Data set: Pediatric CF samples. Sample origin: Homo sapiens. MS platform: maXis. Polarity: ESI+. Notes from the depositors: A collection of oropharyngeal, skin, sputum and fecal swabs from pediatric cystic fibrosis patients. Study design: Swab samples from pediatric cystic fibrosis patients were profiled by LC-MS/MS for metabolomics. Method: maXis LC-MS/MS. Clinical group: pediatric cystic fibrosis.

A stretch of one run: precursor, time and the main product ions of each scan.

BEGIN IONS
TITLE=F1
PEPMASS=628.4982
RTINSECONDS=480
89.0590 114
133.0851 314
163.0752 83
177.1117 121
261.1100 370
311.2544 231
312.2592 82
325.1995 123
337.1041 999
338.1072 436
409.1258 500
411.3634 103
429.3729 75
507.1954 161
END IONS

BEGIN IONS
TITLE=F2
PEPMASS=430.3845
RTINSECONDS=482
109.1010 110
145.1017 105
148.1230 59
148.1539 67
159.1172 120
171.1177 66
173.0991 81
189.1596 83
253.1987 95
267.1975 73
271.2036 59
311.2949 999
312.2964 305
313.3008 106
END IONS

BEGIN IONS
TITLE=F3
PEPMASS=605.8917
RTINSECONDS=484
133.0858 114
151.1040 142
163.0758 999
164.0736 128
261.1134 135
337.1049 214
365.1322 638
366.1408 376
382.9492 122
395.3701 348
437.2336 124
459.2658 124
603.4000 207
603.4313 156
END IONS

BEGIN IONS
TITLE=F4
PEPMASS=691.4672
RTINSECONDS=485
133.0828 93
149.0601 117
184.0731 999
185.1875 156
227.1273 175
337.1008 149
355.2776 88
365.1371 176
399.2276 136
530.4084 79
565.2623 83
685.4189 78
688.4580 105
689.4300 231
END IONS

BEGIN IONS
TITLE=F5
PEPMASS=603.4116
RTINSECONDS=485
133.0854 151
163.0761 383
177.1118 174
261.1104 202
337.1008 219
338.1060 149
365.1343 999
366.1496 297
433.1754 166
565.2549 171
595.4020 178
597.3815 283
601.4079 715
603.4095 593
END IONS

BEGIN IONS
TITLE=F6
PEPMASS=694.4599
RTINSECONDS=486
89.0594 53
133.0847 88
184.0725 999
189.1101 50
333.2392 46
337.1014 170
355.2803 399
356.2813 88
365.1365 98
387.2375 45
433.1927 45
691.4545 69
692.4620 95
694.4625 116
END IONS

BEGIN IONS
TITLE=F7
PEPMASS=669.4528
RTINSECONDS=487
133.0866 396
163.0746 139
177.1102 299
184.0693 160
197.2281 100
325.1968 588
326.2021 262
337.1052 110
355.2777 378
356.2808 159
365.1328 999
366.1366 319
521.2244 127
655.5042 163
END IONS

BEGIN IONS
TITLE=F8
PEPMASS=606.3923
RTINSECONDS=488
149.0912 300
177.1149 411
261.1047 292
311.2513 347
337.1017 508
365.1337 999
366.1412 507
395.3699 532
433.1776 255
597.3793 435
597.8847 349
603.3993 543
603.4426 468
604.4221 294
END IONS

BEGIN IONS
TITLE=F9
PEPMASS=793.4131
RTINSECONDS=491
177.1104 41
337.1028 76
365.1335 679
366.1364 139
367.1389 57
369.2972 45
451.2654 999
452.2660 225
453.2690 60
775.5432 59
END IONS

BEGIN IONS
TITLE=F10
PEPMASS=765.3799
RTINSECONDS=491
337.1035 354
338.1149 41
451.2646 999
452.2674 203
END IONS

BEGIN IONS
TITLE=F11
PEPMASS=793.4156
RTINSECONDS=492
147.0508 82
201.1310 80
337.1059 159
365.1350 680
366.1479 92
451.2665 999
452.2697 284
478.2367 92
594.5004 97
636.3739 81
775.5425 164
776.5350 170
789.4584 118
791.6701 98
END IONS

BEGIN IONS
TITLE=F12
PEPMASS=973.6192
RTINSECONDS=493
365.1385 195
366.1513 139
401.3004 102
431.2207 91
463.3077 91
511.2905 112
668.9051 91
739.3522 103
952.6567 283
953.6213 154
953.6714 144
971.5223 129
971.6890 109
973.6227 999
END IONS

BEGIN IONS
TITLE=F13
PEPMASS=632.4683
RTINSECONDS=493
89.0594 373
121.0643 271
133.0922 261
147.0773 252
165.0915 275
189.1203 242
209.1124 390
333.2729 635
337.1060 341
613.4059 463
629.3992 339
630.2296 311
630.3901 999
630.8861 615
END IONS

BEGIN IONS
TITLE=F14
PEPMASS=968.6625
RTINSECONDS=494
133.0844 127
221.1372 158
230.1716 107
275.2070 100
327.1439 99
396.3729 123
443.7293 108
560.4625 135
750.4528 99
951.6339 999
952.6241 360
953.6410 198
965.5087 104
965.5941 128
END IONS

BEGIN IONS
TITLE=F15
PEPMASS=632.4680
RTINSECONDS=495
89.0614 245
124.9970 239
133.0865 999
165.0934 247
229.1404 224
289.2463 247
333.2761 330
334.2851 253
337.1029 372
411.3553 235
613.4149 232
630.3874 476
630.4261 294
630.8719 278
END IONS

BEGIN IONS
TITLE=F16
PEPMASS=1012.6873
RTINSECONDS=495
226.9557 84
227.1252 104
229.2174 168
239.2508 85
415.2583 85
425.2209 109
452.2204 85
557.0267 88
562.3759 86
619.0911 89
995.6643 999
996.6602 549
997.6625 328
1010.5239 112
END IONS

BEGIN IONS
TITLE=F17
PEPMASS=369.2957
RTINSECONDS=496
114.0935 72
119.0880 98
124.0840 79
145.0982 52
175.1090 77
240.1246 84
240.1880 78
250.2599 77
295.1171 77
311.0740 60
324.3256 173
367.2196 107
369.2953 999
END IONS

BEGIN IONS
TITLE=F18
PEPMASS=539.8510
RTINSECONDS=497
124.9976 863
133.0854 980
133.1281 294
177.1132 999
221.1265 339
283.1767 510
323.0894 322
326.2071 322
327.2021 341
329.2044 351
411.1435 311
520.3564 320
523.4271 347
524.4388 307
END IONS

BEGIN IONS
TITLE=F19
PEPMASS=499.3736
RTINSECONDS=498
81.0709 57
121.0605 47
147.0798 77
149.0952 43
165.0959 55
169.1552 54
177.1106 50
209.1174 50
315.1733 66
357.2541 43
481.3553 60
496.2668 48
497.3653 131
499.3709 999
END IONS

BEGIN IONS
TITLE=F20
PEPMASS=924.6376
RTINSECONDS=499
141.1648 42
273.2404 56
337.1016 60
907.6115 175
908.6081 114
922.0101 999
923.0154 235
END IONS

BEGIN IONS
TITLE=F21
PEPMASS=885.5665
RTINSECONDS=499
226.9567 78
231.0625 57
277.2143 110
337.1064 59
411.3568 64
455.2564 70
521.3307 58
544.3012 58
571.3034 60
577.3690 63
679.4178 71
865.6236 81
883.5011 93
885.5696 999
END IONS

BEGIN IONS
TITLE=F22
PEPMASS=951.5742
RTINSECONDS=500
129.0658 49
135.0975 55
343.1400 52
371.2291 49
462.7470 55
479.2632 55
636.8072 42
721.3024 40
755.7656 49
807.4262 44
947.6210 43
948.5742 53
949.7108 40
951.5767 999
END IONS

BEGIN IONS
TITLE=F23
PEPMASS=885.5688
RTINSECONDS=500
87.0457 43
141.0704 44
142.1002 42
227.1255 59
254.1456 41
286.2126 45
351.2035 49
498.2613 61
509.7342 39
735.4131 39
864.5820 48
866.5986 47
882.5360 46
885.5702 999
END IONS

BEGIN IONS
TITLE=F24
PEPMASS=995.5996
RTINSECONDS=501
142.0863 58
191.0199 41
209.1494 64
251.1216 47
327.1728 47
337.1130 71
441.3130 49
454.2485 41
489.2053 45
532.5350 54
591.2738 41
700.7188 41
908.5961 43
995.6047 999
END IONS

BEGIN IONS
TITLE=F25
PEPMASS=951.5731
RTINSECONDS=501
87.0495 44
123.0440 45
125.0596 37
133.0836 36
169.1028 55
265.1596 42
400.8782 42
490.8236 44
492.3373 38
699.4799 41
905.5811 50
949.5101 38
949.5743 61
951.5766 999
END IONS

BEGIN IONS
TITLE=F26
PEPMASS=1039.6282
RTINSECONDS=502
161.1266 77
397.4083 80
411.3658 164
434.2073 84
447.2741 84
448.3346 118
471.3329 99
496.2616 82
614.6482 77
688.1694 99
732.3859 84
782.4658 79
1035.7030 93
1039.6248 999
END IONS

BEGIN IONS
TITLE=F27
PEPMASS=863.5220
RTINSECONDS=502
121.1061 56
177.1079 50
245.1206 51
245.2322 54
323.1608 49
460.5565 62
471.3032 54
495.2645 71
585.8444 53
859.4941 50
860.5030 92
860.5510 121
861.5461 66
863.5178 999
END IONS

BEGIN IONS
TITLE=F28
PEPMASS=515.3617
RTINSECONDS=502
95.0884 78
177.1109 108
188.0954 90
235.1692 76
261.1090 80
265.1693 95
337.1089 145
398.2750 89
433.1841 83
451.3386 72
495.2061 77
513.3197 103
513.3495 165
515.3613 999
END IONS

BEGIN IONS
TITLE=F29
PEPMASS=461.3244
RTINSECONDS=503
96.0904 53
105.0685 57
107.0478 57
127.0401 50
153.0894 62
163.1475 53
185.1313 55
211.1469 55
227.1753 70
379.3360 92
425.3364 50
458.3651 53
459.3783 53
461.3207 999
END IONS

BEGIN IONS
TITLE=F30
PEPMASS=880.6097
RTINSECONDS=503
177.1117 130
179.0725 118
185.1895 145
229.2165 133
273.2386 239
274.2495 129
383.2404 104
415.2471 110
441.2626 134
723.4379 95
863.5836 999
864.5808 736
865.5793 99
877.5374 196
END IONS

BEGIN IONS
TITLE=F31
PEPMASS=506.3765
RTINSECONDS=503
121.0988 574
133.0858 782
155.0924 385
161.1172 357
164.9124 389
169.1242 368
177.1153 999
195.1245 635
221.1371 389
225.1005 475
232.1327 435
243.1529 421
283.1722 492
452.2088 353
END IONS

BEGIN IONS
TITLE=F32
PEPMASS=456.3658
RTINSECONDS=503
105.0681 563
119.0851 808
135.0808 428
135.1159 999
145.1000 724
149.0640 728
164.9142 470
175.1161 453
225.0876 504
279.0613 444
315.3028 432
338.1040 546
413.2485 652
413.3897 533
END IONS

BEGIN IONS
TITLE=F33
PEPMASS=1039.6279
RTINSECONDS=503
117.0888 62
131.0862 70
165.0917 53
169.0966 64
253.1754 56
317.2017 58
432.3865 51
449.3200 46
500.6614 57
523.2291 48
547.2873 75
608.6924 50
695.4385 47
1039.6212 999
END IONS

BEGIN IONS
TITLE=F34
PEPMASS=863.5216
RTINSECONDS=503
117.0877 32
129.0899 31
135.0818 34
169.0208 29
178.1979 29
313.2743 32
531.3055 30
531.3461 39
551.2704 42
551.3367 32
842.6075 32
861.5431 33
861.5988 29
863.5235 999
END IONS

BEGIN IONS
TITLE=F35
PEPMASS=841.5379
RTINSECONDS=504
95.0877 30
365.1324 60
366.1339 32
369.3007 39
394.1973 45
414.1640 37
489.3356 41
495.2552 104
496.2491 30
497.2731 37
527.2816 32
615.4270 42
820.5632 47
841.5364 999
END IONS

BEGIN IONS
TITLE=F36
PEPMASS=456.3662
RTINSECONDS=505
119.0877 268
121.0670 281
159.1219 277
169.0968 250
175.1450 456
189.1650 338
209.1109 281
227.1775 334
260.1689 252
265.1369 298
271.1488 459
421.3461 999
422.3493 284
437.3395 259
END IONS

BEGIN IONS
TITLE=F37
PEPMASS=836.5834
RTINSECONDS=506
125.0079 125
133.0903 137
135.1045 147
141.1616 156
184.0731 130
273.2382 261
365.1362 371
415.2471 250
459.2683 137
523.2754 139
819.5596 999
820.5641 475
821.5598 256
833.5239 164
END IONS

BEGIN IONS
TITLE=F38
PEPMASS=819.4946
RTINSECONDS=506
111.0451 63
133.0862 38
145.0609 39
184.0734 52
190.1017 41
208.1108 38
316.8407 47
365.1353 125
370.3135 39
436.3265 60
477.3341 41
817.4674 50
817.5220 40
819.4974 999
END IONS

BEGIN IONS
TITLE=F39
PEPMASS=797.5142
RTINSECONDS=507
153.1255 49
223.1269 48
324.6757 52
337.1049 128
339.2458 47
367.2067 55
481.2645 62
483.3828 72
484.3710 59
485.3976 46
489.3346 52
776.5163 55
795.5366 77
797.5134 999
END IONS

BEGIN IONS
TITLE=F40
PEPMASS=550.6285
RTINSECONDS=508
127.0400 29
169.0311 31
239.1340 32
245.1125 27
248.2107 29
298.3497 61
319.2373 34
337.1022 143
338.1105 72
405.2152 34
547.3623 48
547.4125 30
548.3515 45
550.6271 999
END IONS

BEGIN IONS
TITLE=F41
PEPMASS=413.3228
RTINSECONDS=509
83.0924 36
91.0628 41
105.0686 123
109.0712 35
114.0961 43
131.0800 34
147.1182 56
173.1348 38
183.1156 35
197.1307 51
249.2243 40
252.1875 42
396.2940 39
413.3220 999
END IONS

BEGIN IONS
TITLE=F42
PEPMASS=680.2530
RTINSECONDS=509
337.1038 425
338.1049 101
365.1348 999
366.1381 235
367.1401 43
677.2350 44
END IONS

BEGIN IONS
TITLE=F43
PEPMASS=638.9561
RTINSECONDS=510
117.0920 132
164.9259 122
175.1300 188
233.1727 244
291.2252 111
325.1966 898
326.2038 234
331.2120 91
337.1052 999
338.1055 214
389.2507 127
447.2920 130
621.4156 120
637.3082 147
END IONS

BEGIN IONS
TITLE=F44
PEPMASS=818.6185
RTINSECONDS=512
89.0661 351
117.0900 451
133.0863 999
177.1115 824
221.1383 695
277.2145 398
299.2869 415
353.2181 422
369.2129 366
481.2809 957
601.2997 471
801.5844 588
802.5997 411
818.6081 920
END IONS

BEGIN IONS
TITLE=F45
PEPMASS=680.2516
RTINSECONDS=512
262.9926 58
337.1021 488
338.1067 91
365.1344 999
366.1385 236
END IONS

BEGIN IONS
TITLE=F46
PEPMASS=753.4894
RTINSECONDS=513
123.1119 43
125.0926 50
127.1505 47
189.1109 42
288.1842 43
357.2326 48
365.1306 63
401.2842 54
403.2959 41
445.3033 86
601.3046 54
727.9804 49
733.4611 51
753.4889 999
END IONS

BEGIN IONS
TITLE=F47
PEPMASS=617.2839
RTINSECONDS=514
133.1041 117
203.0511 108
257.1113 92
337.0975 107
390.1446 83
404.3282 83
411.3697 141
459.2765 103
497.3635 116
543.2104 101
561.2253 103
614.4115 149
615.4286 356
617.2795 999
END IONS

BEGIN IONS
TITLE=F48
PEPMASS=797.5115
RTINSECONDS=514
125.0922 45
217.1047 55
323.0870 72
337.1032 203
338.1063 65
367.1151 43
481.2746 999
481.3408 55
482.2795 241
483.2826 118
483.3769 67
601.3149 71
795.5374 119
797.5101 747
END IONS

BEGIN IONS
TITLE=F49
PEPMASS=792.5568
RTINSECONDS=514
124.9990 58
133.0896 57
217.1045 82
229.2116 61
273.2393 100
337.1040 293
338.1065 108
481.2772 999
482.2769 198
601.3099 100
635.3778 62
775.5284 269
776.5434 164
789.4862 62
END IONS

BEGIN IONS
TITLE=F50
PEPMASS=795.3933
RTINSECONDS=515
337.1042 342
338.1071 120
415.2487 42
481.2756 999
482.2793 270
483.3821 50
775.5267 66
776.5332 66
END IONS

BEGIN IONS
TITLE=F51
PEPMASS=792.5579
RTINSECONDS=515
141.1620 81
169.0252 52
231.0625 43
273.2433 56
337.1026 371
338.1110 79
479.2621 64
481.2726 999
482.2787 292
503.2995 46
775.5330 207
776.5406 89
777.5493 61
790.4762 82
END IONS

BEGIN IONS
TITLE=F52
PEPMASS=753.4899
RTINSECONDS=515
118.0825 62
133.1019 73
143.0694 53
164.9189 70
283.2653 76
357.2589 91
365.1286 56
383.1837 56
401.2780 67
411.3907 54
601.3244 85
602.3246 74
751.5043 140
753.4919 999
END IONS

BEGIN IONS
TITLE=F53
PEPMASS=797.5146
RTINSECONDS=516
323.0882 58
337.1049 397
338.1084 122
437.2475 59
445.3148 110
481.2733 769
482.2809 149
483.2785 128
483.3751 153
489.3523 55
776.5388 72
795.4736 72
795.5244 60
797.5137 999
END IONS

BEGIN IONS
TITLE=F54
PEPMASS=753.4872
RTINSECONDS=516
133.0859 77
189.1072 52
226.9349 57
309.2002 67
337.1156 104
357.2547 52
365.1320 50
367.1100 57
380.9438 58
402.2866 62
419.2233 62
699.4848 56
751.5052 116
753.4883 999
END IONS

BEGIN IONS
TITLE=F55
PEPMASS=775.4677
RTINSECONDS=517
101.0609 46
117.0950 42
167.1064 41
184.0778 48
276.2305 50
365.1373 158
381.2265 40
415.2464 41
435.2036 54
445.2321 51
773.4373 47
773.4940 59
773.5352 44
775.4681 999
END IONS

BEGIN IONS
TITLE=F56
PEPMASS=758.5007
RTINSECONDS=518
183.1700 77
184.0712 117
276.2285 85
445.2266 227
446.2348 100
447.2373 67
447.3038 66
754.4899 97
754.5530 71
755.5051 90
755.5560 71
756.4681 113
756.5557 110
758.5020 999
END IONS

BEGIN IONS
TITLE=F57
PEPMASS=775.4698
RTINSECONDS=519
87.0453 35
149.1357 30
159.1029 29
227.1271 45
319.1590 30
337.1020 101
361.1993 29
365.1419 114
366.1463 41
389.2825 31
435.2094 143
586.3560 30
772.5314 34
775.4700 999
END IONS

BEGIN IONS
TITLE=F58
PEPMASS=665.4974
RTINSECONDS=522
115.0763 245
117.0884 844
175.1312 999
233.1728 289
291.2177 367
325.1997 489
326.1981 199
337.1009 432
365.1308 979
366.1352 240
367.2762 179
621.4185 201
663.4117 328
663.4672 575
END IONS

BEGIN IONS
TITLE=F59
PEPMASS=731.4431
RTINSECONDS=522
105.0682 60
133.0843 90
227.1253 82
259.1591 67
260.2383 93
261.2372 90
276.2323 61
365.1389 89
398.2208 72
414.3009 67
507.3663 62
676.4412 63
729.4387 275
731.4465 999
END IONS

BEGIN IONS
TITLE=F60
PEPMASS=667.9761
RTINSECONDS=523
115.0735 200
117.0922 504
175.1331 999
215.1407 200
233.1739 867
313.2059 232
325.1944 501
326.2016 255
353.0809 215
365.1335 974
366.1298 368
407.2891 246
665.4400 664
666.4296 338
END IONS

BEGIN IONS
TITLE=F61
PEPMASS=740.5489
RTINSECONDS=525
133.0869 50
177.1111 123
309.2776 999
310.2793 239
740.5461 76
END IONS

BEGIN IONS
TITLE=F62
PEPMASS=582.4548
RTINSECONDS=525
93.0720 53
109.1011 75
134.1108 63
187.1316 57
197.1103 52
215.1841 50
216.9913 66
244.9905 46
249.1457 50
265.1436 48
283.2625 999
284.2627 123
284.3134 47
337.1231 54
END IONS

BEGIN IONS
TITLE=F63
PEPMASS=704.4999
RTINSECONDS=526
157.1226 50
163.0727 45
175.1346 118
227.1353 43
296.2384 40
337.1022 123
365.1350 999
366.1373 90
660.4572 44
687.4835 260
688.4755 62
701.4825 608
702.4830 330
END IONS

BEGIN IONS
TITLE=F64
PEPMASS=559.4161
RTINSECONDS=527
109.0987 47
119.0829 40
151.1079 37
152.1209 35
173.1303 49
191.1398 53
205.1154 59
207.1429 40
209.1484 193
225.1427 44
227.1676 75
261.1427 72
288.0001 37
559.4148 999
END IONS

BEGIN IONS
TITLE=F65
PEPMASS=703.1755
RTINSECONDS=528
149.0616 68
157.1221 130
163.0793 120
175.1372 159
233.1709 91
255.1620 60
277.2160 80
365.1357 403
505.3420 81
679.4555 62
687.4824 334
699.4739 60
700.4481 145
701.4791 999
END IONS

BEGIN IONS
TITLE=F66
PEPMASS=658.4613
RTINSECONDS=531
109.1022 113
111.0812 136
135.1163 143
246.1883 106
267.1540 106
327.2024 118
331.2440 107
337.0951 115
344.2267 111
345.1912 111
411.3607 136
643.4466 169
656.4756 140
658.4565 999
END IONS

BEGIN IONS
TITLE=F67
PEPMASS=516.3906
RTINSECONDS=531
98.0998 233
119.0871 179
121.0665 239
121.1021 352
125.0999 168
199.0952 274
202.0802 163
234.1267 157
291.2594 218
317.2668 183
333.2673 187
346.2401 163
353.3315 192
516.3868 999
END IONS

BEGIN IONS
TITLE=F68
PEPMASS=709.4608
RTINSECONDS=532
261.1905 41
295.2225 44
323.0824 45
337.1031 141
357.2596 58
365.1339 999
366.1416 167
367.1442 46
401.2840 66
437.2234 41
706.4495 68
707.4031 59
707.4733 71
709.4596 742
END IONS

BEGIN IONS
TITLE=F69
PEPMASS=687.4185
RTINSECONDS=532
99.0799 45
155.1001 39
335.2244 39
337.1093 110
359.1812 39
372.2510 39
381.1509 35
391.2527 38
435.2271 38
437.3392 35
460.3031 33
685.4258 85
685.4812 190
687.4167 999
END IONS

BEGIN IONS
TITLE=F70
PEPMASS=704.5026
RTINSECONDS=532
117.0918 97
163.0729 116
175.1332 109
273.2487 107
337.1040 149
365.1333 999
366.1382 95
377.3266 84
687.4815 762
688.4812 289
689.4781 97
701.4226 126
701.4727 142
702.5073 92
END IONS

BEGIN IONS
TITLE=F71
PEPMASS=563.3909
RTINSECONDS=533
110.1046 46
165.0874 91
207.0999 190
207.1340 999
208.1396 92
249.1435 157
251.1252 310
252.1284 50
267.1557 84
309.2762 551
310.2820 101
561.3166 56
561.3877 69
563.3920 105
END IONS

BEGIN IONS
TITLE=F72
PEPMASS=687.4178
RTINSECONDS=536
117.0894 117
141.0893 38
175.1311 39
227.1247 36
277.2139 43
335.1748 40
335.2207 87
337.1084 73
371.2434 50
389.1944 42
393.2210 47
526.4352 44
685.4614 317
687.4216 999
END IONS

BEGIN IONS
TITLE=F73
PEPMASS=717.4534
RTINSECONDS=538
172.1150 88
227.1237 118
337.0578 123
337.1017 999
338.1057 558
339.1075 65
365.1371 76
545.3422 85
629.3597 99
715.3647 92
715.4261 173
715.4883 137
715.5406 83
717.4505 862
END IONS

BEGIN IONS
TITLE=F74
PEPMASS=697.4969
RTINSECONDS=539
117.0908 999
157.1247 512
175.1313 670
195.1553 311
233.1756 850
234.1751 359
291.2151 910
389.2497 646
447.3031 354
448.2936 361
465.3349 303
563.3839 331
679.4634 488
695.4535 636
END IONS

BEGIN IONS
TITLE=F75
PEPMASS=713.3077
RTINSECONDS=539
167.0683 45
172.1147 104
279.1571 57
337.1030 999
338.1061 165
709.4581 82
710.4537 143
711.3835 47
711.4585 105
711.5377 337
END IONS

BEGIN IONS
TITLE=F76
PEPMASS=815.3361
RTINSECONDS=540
172.1151 167
439.1306 999
440.1330 206
441.1291 484
442.1338 95
END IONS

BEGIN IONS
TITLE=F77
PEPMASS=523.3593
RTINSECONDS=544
95.0922 32
100.1170 30
113.0554 33
119.0871 52
199.1357 27
203.1809 28
209.0834 30
211.0970 59
267.1216 63
283.1490 59
376.2029 27
521.3377 88
521.3800 37
523.3577 999
END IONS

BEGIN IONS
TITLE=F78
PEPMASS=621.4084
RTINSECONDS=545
179.0733 42
211.0232 72
235.0327 47
257.0197 41
295.0963 41
313.2326 104
337.1042 999
338.1029 138
339.1045 55
357.2537 55
365.1347 47
618.4196 53
619.4213 44
621.4120 348
END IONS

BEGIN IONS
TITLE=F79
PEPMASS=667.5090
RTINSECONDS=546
215.1236 58
221.1464 68
227.1257 63
280.2666 65
283.2604 56
325.1927 77
357.2609 120
365.1331 250
366.1362 95
415.2563 63
429.2596 60
651.4443 89
665.4313 648
667.5082 999
END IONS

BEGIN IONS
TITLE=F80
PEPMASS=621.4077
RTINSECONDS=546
97.0639 84
133.0868 104
163.1453 96
283.2617 102
313.2270 84
337.1054 522
338.1054 101
357.2539 129
440.4142 114
533.3552 162
618.4556 147
619.3817 88
619.4420 162
621.4109 999
END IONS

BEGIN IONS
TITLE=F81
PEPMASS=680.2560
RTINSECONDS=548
337.1036 456
338.1102 89
365.1339 999
366.1366 239
END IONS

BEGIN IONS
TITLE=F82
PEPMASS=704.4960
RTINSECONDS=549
117.0916 282
175.1322 192
233.1726 88
365.1336 999
366.1298 95
369.0846 96
447.2941 94
505.3382 112
540.4598 191
542.4438 139
687.4858 93
701.4545 140
702.4327 98
702.5118 101
END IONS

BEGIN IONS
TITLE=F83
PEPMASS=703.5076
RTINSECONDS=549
117.0926 288
175.1326 185
195.1215 168
337.0996 205
365.1348 999
369.0787 175
425.1420 315
447.2868 176
505.3405 196
540.4622 384
542.4422 207
700.4728 195
701.3705 178
701.4388 781
END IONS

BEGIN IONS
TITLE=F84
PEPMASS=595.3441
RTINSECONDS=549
89.0610 27
95.0843 28
177.1074 22
199.1335 21
227.1621 21
257.0293 28
465.2065 56
483.2145 55
493.2771 29
521.2805 21
539.2836 188
540.2876 68
593.4136 33
595.3444 999
END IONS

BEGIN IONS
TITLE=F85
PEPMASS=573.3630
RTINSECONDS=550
165.0194 115
171.0280 127
183.0303 184
211.0225 154
212.0260 54
239.0172 158
257.0289 999
258.0311 149
303.2029 51
337.1019 109
365.1378 127
366.1395 52
395.3647 54
571.3665 158
END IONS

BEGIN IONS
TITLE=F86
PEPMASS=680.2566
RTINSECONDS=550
337.1024 478
338.1118 47
365.1343 999
366.1400 220
367.1428 45
END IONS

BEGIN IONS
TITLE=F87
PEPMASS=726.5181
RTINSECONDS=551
117.0871 249
157.1233 231
175.1333 614
233.1752 999
273.1833 241
291.2149 265
302.2097 283
309.2243 224
389.2534 313
447.2896 650
505.3400 305
561.3601 226
723.4796 423
724.4839 332
END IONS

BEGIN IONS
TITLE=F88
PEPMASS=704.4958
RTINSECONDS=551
175.1347 94
233.1726 77
337.1025 108
365.1348 640
366.1378 80
377.3227 97
524.4370 68
540.4603 390
541.4665 180
542.4406 999
543.4437 328
701.4375 130
701.4924 70
702.5161 151
END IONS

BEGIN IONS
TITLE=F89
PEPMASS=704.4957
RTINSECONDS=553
117.0915 248
157.1195 148
175.1290 148
233.1732 351
365.1334 960
366.1379 241
369.0800 159
540.4582 853
541.4579 253
542.4404 999
543.4462 343
544.4489 178
701.4429 153
702.5148 205
END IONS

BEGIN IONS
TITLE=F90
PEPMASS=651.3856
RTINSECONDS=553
278.9894 142
337.1033 999
338.1074 249
END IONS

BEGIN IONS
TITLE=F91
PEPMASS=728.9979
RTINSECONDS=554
175.1318 517
186.1204 233
227.1257 224
233.1715 456
291.2147 228
313.1964 241
365.1356 516
389.2557 392
447.2952 348
505.3312 406
726.0195 338
726.4805 526
727.4796 522
728.9991 999
END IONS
